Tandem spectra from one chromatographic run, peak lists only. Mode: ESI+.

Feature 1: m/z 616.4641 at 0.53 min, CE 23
	(564.558,100)
	(504.804,94)
	(124.982,88)
	(119.160,85)
	(322.885,80)
	(124.148,79)
	(330.722,79)
	(369.945,74)

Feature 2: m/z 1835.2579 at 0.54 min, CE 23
	(202.089,100)
	(175.327,63)
	(1823.365,62)
	(1218.895,62)
	(254.181,61)
	(709.665,57)
	(458.536,56)
	(352.929,53)

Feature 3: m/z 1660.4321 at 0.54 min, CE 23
	(1426.451,100)
	(178.524,99)
	(838.505,99)
	(317.796,96)
	(426.476,90)
	(459.877,88)
	(482.320,87)
	(192.464,84)
	(249.876,75)

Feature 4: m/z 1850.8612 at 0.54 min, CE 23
	(202.089,100)
	(178.504,66)
	(1022.437,62)
	(1145.101,61)
	(541.823,57)
	(622.937,56)
	(388.627,56)
	(914.063,56)
	(238.975,54)
	(268.927,52)

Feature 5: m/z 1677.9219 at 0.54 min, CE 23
	(1049.180,100)
	(473.705,99)
	(155.321,98)
	(244.334,88)
	(181.692,85)
	(272.587,78)

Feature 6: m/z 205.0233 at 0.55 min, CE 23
	(205.023,100)
	(202.089,20)
	(202.066,15)
	(88.978,15)

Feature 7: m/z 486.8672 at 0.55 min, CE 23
	(203.085,100)
	(449.340,21)
	(361.101,20)
	(135.116,20)
	(393.374,20)
	(200.928,18)
	(75.899,17)

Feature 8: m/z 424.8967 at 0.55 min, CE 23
	(208.237,100)

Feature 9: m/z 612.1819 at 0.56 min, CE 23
	(357.070,100)
	(358.068,87)
	(356.071,79)
	(202.066,71)
	(355.071,44)
	(188.073,43)
	(479.344,38)
	(419.283,36)
	(522.634,35)

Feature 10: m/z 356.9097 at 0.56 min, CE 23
	(202.066,100)
	(287.008,85)
	(74.099,65)
	(97.889,64)
	(264.234,63)
	(310.710,59)

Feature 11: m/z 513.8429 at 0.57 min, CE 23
	(118.151,100)
	(152.817,88)
	(341.177,86)
	(470.778,79)
	(464.160,77)
	(416.965,77)
	(437.651,75)

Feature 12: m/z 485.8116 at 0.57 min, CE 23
	(439.448,100)
	(231.170,99)
	(90.015,98)
	(410.071,95)
	(87.960,93)
	(58.082,92)
	(449.484,92)
	(225.851,89)

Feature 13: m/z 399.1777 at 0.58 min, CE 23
	(399.178,100)
	(242.863,3)
	(233.087,3)
	(295.879,2)

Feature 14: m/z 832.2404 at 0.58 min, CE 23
	(355.070,100)
	(299.062,30)
	(221.085,15)
	(429.090,14)
	(202.089,13)
	(107.967,10)
	(281.051,10)
	(503.110,10)
	(239.094,9)
	(88.978,9)

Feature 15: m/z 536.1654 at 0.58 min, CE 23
	(299.062,100)
	(202.089,53)
	(503.105,47)
	(415.036,40)
	(281.052,36)
	(118.895,34)
	(226.112,34)
	(251.889,33)
	(100.129,31)
	(100.084,28)

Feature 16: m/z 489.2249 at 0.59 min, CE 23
	(489.225,100)
	(203.070,10)
	(385.086,7)
	(276.042,7)
	(109.925,7)

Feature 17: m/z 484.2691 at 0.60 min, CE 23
	(484.274,100)
	(202.066,63)
	(288.724,42)
	(101.949,42)
	(272.865,42)
	(352.199,40)
	(59.900,37)
	(67.075,36)

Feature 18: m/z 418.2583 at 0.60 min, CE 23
	(269.842,100)
	(262.149,87)
	(386.755,87)
	(378.123,86)
	(275.260,83)
	(55.065,80)
	(255.069,78)
	(238.818,75)

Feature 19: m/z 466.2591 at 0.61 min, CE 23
	(57.650,100)
	(52.230,90)
	(240.346,84)
	(145.073,83)
	(421.549,83)
	(183.764,81)
	(55.301,80)

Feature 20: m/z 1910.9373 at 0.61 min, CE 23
	(202.089,100)
	(342.138,52)
	(396.523,52)
	(294.715,51)
	(169.459,51)
	(155.947,50)

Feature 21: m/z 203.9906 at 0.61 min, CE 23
	(203.991,100)
	(202.066,21)
	(163.003,16)
	(88.978,13)
	(144.039,11)
	(167.114,11)
	(137.059,11)

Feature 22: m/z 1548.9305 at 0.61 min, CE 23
	(584.957,100)
	(515.575,84)
	(333.278,81)
	(985.429,80)
	(156.360,79)
	(913.473,75)
	(1116.324,75)
	(184.997,75)
	(186.928,73)
	(222.574,71)

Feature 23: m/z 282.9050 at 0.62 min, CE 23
	(149.163,100)
	(138.131,94)
	(166.032,92)
	(100.095,88)
	(213.843,87)
	(203.022,85)
	(100.132,76)

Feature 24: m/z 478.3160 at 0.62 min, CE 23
	(56.609,100)
	(75.703,97)
	(73.251,97)
	(56.336,92)

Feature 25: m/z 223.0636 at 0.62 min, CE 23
	(223.064,100)
	(207.032,19)
	(66.049,11)

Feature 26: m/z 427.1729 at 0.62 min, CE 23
	(427.172,100)
	(417.756,18)
	(121.853,18)
	(274.182,17)
	(64.042,17)
	(323.394,17)

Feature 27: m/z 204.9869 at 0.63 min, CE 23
	(204.987,100)
	(88.978,17)
	(90.025,12)
	(134.867,11)
	(50.004,10)

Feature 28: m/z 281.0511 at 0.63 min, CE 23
	(281.051,100)
	(110.114,53)
	(64.085,53)
	(185.187,47)

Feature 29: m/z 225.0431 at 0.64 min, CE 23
	(225.043,100)
	(160.843,29)
	(211.946,24)

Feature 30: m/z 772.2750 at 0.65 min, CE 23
	(509.704,100)
	(713.328,95)
	(118.895,91)
	(316.929,91)
	(124.888,82)
	(139.183,80)

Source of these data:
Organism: Homo sapiens
Acquired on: Thermo Orbitrap Exploris 240
Study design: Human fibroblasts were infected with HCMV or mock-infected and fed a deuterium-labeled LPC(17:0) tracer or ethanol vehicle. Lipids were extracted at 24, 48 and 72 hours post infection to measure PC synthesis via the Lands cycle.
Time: 24 hours post infection
Treatment: mock infection
Strain: HFF-hTERT fibroblasts
Material: cultured fibroblast cells
Data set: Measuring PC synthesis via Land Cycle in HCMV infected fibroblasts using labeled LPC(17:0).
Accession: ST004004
